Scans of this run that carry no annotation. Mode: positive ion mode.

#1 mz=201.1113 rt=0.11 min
183.087/100|129.081/94|111.105/32|
169.020/18|147.102/5|101.061/4|
172.977/4

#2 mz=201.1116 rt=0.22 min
183.109/100|129.069/98|111.110/33|
169.021/23|147.113/7|173.037/7

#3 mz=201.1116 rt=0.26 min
129.064/100|183.097/96|111.067/30|
169.002/19|147.069/7|173.066/5

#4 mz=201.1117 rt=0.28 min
183.078/100|129.055/98|111.069/27|
169.007/21|147.061/8|173.021/6|
101.109/5

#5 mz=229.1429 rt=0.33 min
211.132/100|147.102/46|129.101/39|
193.147/13|111.096/6|196.977/5

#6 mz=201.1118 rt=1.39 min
183.084/100|129.058/92|111.084/30|
169.010/16|147.051/7

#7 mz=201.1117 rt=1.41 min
129.116/100|183.116/97|111.090/31|
169.004/18|147.076/7|155.021/5|
173.021/5

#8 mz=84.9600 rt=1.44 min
67.046/100|57.093/94|55.045/19|
71.019/8|59.314/5

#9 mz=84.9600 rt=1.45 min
59.080/100|67.068/90|55.087/60|
71.025/37

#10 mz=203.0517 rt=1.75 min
143.086/100|83.021/38|81.019/26|
159.039/6|185.064/6

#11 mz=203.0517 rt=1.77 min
143.003/100|185.131/15|83.071/12|
113.100/5

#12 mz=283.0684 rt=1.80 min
239.072/100|152.964/41|214.879/19|
219.088/16|217.169/14|224.901/12|
246.961/9|222.918/9|245.004/6|
141.000/5|240.119/5

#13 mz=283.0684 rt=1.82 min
239.086/100|152.932/32|214.927/18|
217.088/15|219.089/15|224.888/13|
222.989/7|240.169/7|246.839/7|
244.998/7|141.044/6|251.042/5

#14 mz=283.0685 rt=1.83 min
239.068/100|152.979/49|217.152/18|
214.877/15|219.194/13|224.867/11|
246.937/9|222.965/7|240.041/7|
244.958/6|265.285/5|141.041/4

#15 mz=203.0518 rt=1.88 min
143.043/100|185.123/62|175.184/23|
112.960/13|145.001/9|83.100/9|
114.085/8|117.908/5

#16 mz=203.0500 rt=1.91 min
143.121/100|158.154/51|185.043/45|
116.145/39|175.161/11|165.160/9|
130.097/5|173.005/5|159.108/5|
145.034/4

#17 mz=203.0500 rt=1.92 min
158.089/100|172.189/88|185.058/37|
133.143/35|143.083/32|70.068/14|
158.847/5|113.059/4|173.073/4|
168.177/4

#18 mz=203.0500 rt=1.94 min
172.135/100|158.135/65|116.159/50|
133.127/44|88.109/30|115.147/29|
100.105/12|185.196/12|143.066/10|
186.106/4

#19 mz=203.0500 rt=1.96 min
172.137/100|158.116/40|133.099/36|
116.097/33|185.150/29|143.095/20|
125.160/9|175.097/5

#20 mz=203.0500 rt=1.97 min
172.111/100|185.115/52|116.077/41|
143.163/29|125.159/16|186.143/16|
126.098/11|167.198/6|175.135/6

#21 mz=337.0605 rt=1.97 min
203.063/100|247.111/85|203.989/64|
217.055/60|279.096/58|175.074/24|
233.059/18|221.077/12|293.120/11|
291.100/11|275.116/8|132.016/7|
138.053/7|146.112/5|160.068/4

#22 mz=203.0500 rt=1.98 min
172.129/100|158.066/60|100.074/50|
143.058/48|133.085/42|185.195/40|
88.081/36|115.103/19|125.135/15|
159.082/7|83.061/6|128.139/5|
137.128/5|150.170/4|160.043/4

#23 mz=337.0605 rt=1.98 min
203.068/100|247.103/89|204.008/74|
217.074/67|279.117/62|175.063/23|
233.064/20|291.099/14|221.055/12|
293.128/11|132.051/8|138.112/7|
275.105/6|146.142/5|177.893/4

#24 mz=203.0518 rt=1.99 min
143.137/100|172.162/76|185.120/73|
116.116/47|133.159/38|115.121/37|
175.121/16|113.035/9|135.131/5|
171.014/5|139.165/5|146.091/4

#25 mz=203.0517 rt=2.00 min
172.148/100|185.056/80|143.057/76|
116.151/61|175.013/13|157.124/10|
113.098/9|146.163/7|102.073/6|
111.118/5|159.900/5

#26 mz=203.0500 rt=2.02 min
143.135/100|185.185/76|172.178/38|
116.105/20|99.955/19|115.139/11|
159.194/10|175.179/8|125.157/8|
113.047/7|83.113/6

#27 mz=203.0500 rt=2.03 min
143.081/100|185.240/57|172.186/53|
115.152/13|70.096/5

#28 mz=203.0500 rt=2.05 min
143.037/100|185.128/45|172.072/25|
116.078/18|133.176/13|100.137/11|
186.009/11|83.020/9|126.067/9|
125.160/7|130.083/7|129.161/6|
159.039/5|114.120/5|127.133/5|
115.130/4

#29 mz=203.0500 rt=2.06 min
142.986/100|185.148/77|172.177/57|
158.175/37|116.156/37|141.173/10|
166.991/8|186.189/7|83.104/6

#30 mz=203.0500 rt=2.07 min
143.076/100|185.134/57|116.138/51|
186.179/42|112.840/13|83.037/10|
130.099/5|159.110/5|93.060/5|
98.116/5

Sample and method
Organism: Homo sapiens
MS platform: LTQ Orbitrap Velos (Thermo Scientific)
Study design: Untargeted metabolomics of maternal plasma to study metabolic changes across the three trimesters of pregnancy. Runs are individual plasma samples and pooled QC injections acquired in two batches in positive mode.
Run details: material: maternal plasma
Data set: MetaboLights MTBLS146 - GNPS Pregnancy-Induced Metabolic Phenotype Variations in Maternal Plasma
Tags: Homo sapiens
